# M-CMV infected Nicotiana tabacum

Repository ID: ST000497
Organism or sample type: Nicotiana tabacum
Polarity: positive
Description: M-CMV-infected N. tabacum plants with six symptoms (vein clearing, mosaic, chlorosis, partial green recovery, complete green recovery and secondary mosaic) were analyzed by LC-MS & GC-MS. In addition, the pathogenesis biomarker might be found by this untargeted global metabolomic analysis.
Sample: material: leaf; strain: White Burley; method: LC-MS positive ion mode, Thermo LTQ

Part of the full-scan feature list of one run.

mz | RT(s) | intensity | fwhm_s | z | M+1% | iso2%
282.8 | 1 | 6.7e4 | 2 | 1 | 25 | -
196.8 | 1 | 5.6e4 | 2 | - | - | -
179.0 | 1 | 5.5e4 | 2 | - | - | -
282.0 | 1 | 4.9e4 | 2 | - | - | -
192.0 | 1 | 2.9e4 | 2 | - | - | -
364.8 | 1 | 2.1e4 | 2 | - | - | -
286.2 | 22 | 1.3e4 | 4 | - | - | -
403.6 | 31 | 2.2e4 | 2 | - | - | -
432.5 | 31 | 1.5e4 | 3 | - | - | -
589.0 | 31 | 1.4e4 | 2 | - | - | -
510.7 | 31 | 1.3e4 | 3 | - | - | -
288.9 | 32 | 3.5e4 | 3 | - | - | -
364.6 | 32 | 3.2e4 | 3 | 1 | 32 | -
446.3 | 32 | 2.8e4 | 5 | - | - | -
753.6 | 32 | 2.8e4 | 3 | - | - | -
423.6 | 32 | 2.5e4 | 5 | - | - | -
673.7 | 32 | 2.4e4 | 2 | - | - | -
630.1 | 32 | 2.1e4 | 5 | - | - | -
642.0 | 32 | 1.9e4 | 3 | - | - | -
614.6 | 32 | 1.9e4 | 2 | - | - | -
593.1 | 32 | 1.8e4 | 7 | - | - | -
610.7 | 32 | 1.6e4 | 4 | - | - | -
678.7 | 32 | 1.4e4 | 4 | - | - | -
880.8 | 32 | 1.3e4 | 3 | - | - | -
374.2 | 32 | 1.2e4 | 3 | - | - | -
762.0 | 32 | 1.1e4 | 4 | - | - | -
222.9 | 32 | 6.4e4 | 5 | - | - | -
194.1 | 32 | 5.8e4 | 5 | - | - | -
417.3 | 32 | 5.7e4 | 6 | - | - | -
156.0 | 32 | 5.1e4 | 5 | - | - | -
537.1 | 32 | 4.9e4 | 1 | 1 | 40 | -
513.0 | 32 | 4.6e4 | 5 | - | - | -
305.6 | 32 | 3.9e4 | 2 | - | - | -
466.7 | 32 | 3.6e4 | 4 | - | - | -
443.2 | 32 | 3.5e4 | 4 | - | - | -
418.5 | 32 | 3.4e4 | 5 | - | - | -
278.5 | 32 | 3.2e4 | 2 | - | - | -
306.7 | 32 | 3.1e4 | 5 | - | - | -
700.1 | 32 | 3.0e4 | 3 | - | - | -
551.6 | 32 | 2.8e4 | 3 | - | - | -
681.8 | 32 | 2.8e4 | 2 | - | - | -
176.0 | 32 | 2.7e4 | 5 | - | - | -
644.2 | 32 | 2.7e4 | 5 | - | - | -
662.9 | 32 | 2.7e4 | 1 | - | - | -
350.7 | 32 | 2.6e4 | 2 | - | - | -
741.6 | 32 | 2.6e4 | 5 | - | - | -
697.7 | 32 | 2.6e4 | 5 | - | - | -
685.1 | 32 | 2.6e4 | 3 | - | - | -
212.1 | 32 | 2.6e4 | 5 | - | - | -
786.0 | 32 | 2.4e4 | 5 | - | - | -
424.5 | 32 | 2.4e4 | 5 | - | - | -
480.7 | 32 | 2.3e4 | 3 | - | - | -
680.8 | 32 | 2.3e4 | 2 | - | - | -
614.0 | 32 | 2.2e4 | 4 | - | - | -
682.8 | 32 | 2.2e4 | 3 | - | - | -
737.1 | 32 | 2.2e4 | 5 | - | - | -
867.0 | 32 | 2.1e4 | 3 | - | - | -
961.0 | 32 | 2.1e4 | 3 | - | - | -
479.0 | 32 | 2.1e4 | 4 | - | - | -
375.1 | 32 | 2.1e4 | 5 | - | - | -
733.7 | 32 | 2.0e4 | 6 | - | - | -
396.2 | 32 | 2.0e4 | 4 | - | - | -
550.5 | 32 | 2.0e4 | 2 | - | - | -
437.9 | 32 | 1.9e4 | 2 | - | - | -
376.4 | 32 | 1.9e4 | 3 | - | - | -
686.1 | 32 | 1.9e4 | 5 | - | - | -
211.0 | 32 | 1.9e4 | 3 | - | - | -
302.9 | 32 | 1.9e4 | 6 | - | - | -
546.6 | 32 | 1.9e4 | 2 | - | - | -
606.6 | 32 | 1.8e4 | 3 | - | - | -
723.6 | 32 | 1.8e4 | 4 | - | - | -
475.9 | 32 | 1.7e4 | 5 | - | - | -
649.5 | 32 | 1.7e4 | 2 | - | - | -
330.6 | 32 | 1.6e4 | 2 | - | - | -
491.1 | 32 | 1.6e4 | 3 | - | - | -
725.7 | 32 | 1.5e4 | 3 | - | - | -
344.8 | 32 | 1.5e4 | 3 | - | - | -
436.8 | 32 | 1.4e4 | 3 | - | - | -
254.1 | 32 | 1.4e4 | 3 | - | - | -
635.9 | 32 | 1.3e4 | 3 | - | - | -
413.1 | 32 | 1.3e4 | 2 | - | - | -
592.0 | 32 | 1.3e4 | 4 | - | - | -
971.7 | 32 | 1.2e4 | 2 | - | - | -
547.5 | 32 | 1.2e4 | 4 | - | - | -
160.0 | 32 | 4.8e4 | 5 | - | - | -
143.0 | 32 | 4.6e4 | 4 | - | - | -
140.9 | 32 | 4.4e4 | 5 | - | - | -
545.0 | 32 | 3.9e4 | 4 | - | - | -
429.7 | 32 | 3.8e4 | 3 | - | - | -
515.2 | 32 | 3.5e4 | 5 | - | - | -
161.0 | 32 | 3.3e4 | 5 | - | - | -
693.9 | 32 | 3.0e4 | 3 | - | - | -
536.1 | 32 | 2.6e4 | 3 | - | - | -
574.9 | 32 | 2.6e4 | 2 | - | - | -
392.7 | 32 | 2.5e4 | 2 | - | - | -
654.0 | 32 | 2.5e4 | 2 | - | - | -
580.1 | 32 | 2.3e4 | 3 | - | - | -
774.5 | 32 | 2.2e4 | 4 | - | - | -
453.1 | 32 | 2.2e4 | 2 | - | - | -
601.0 | 32 | 2.0e4 | 4 | - | - | -
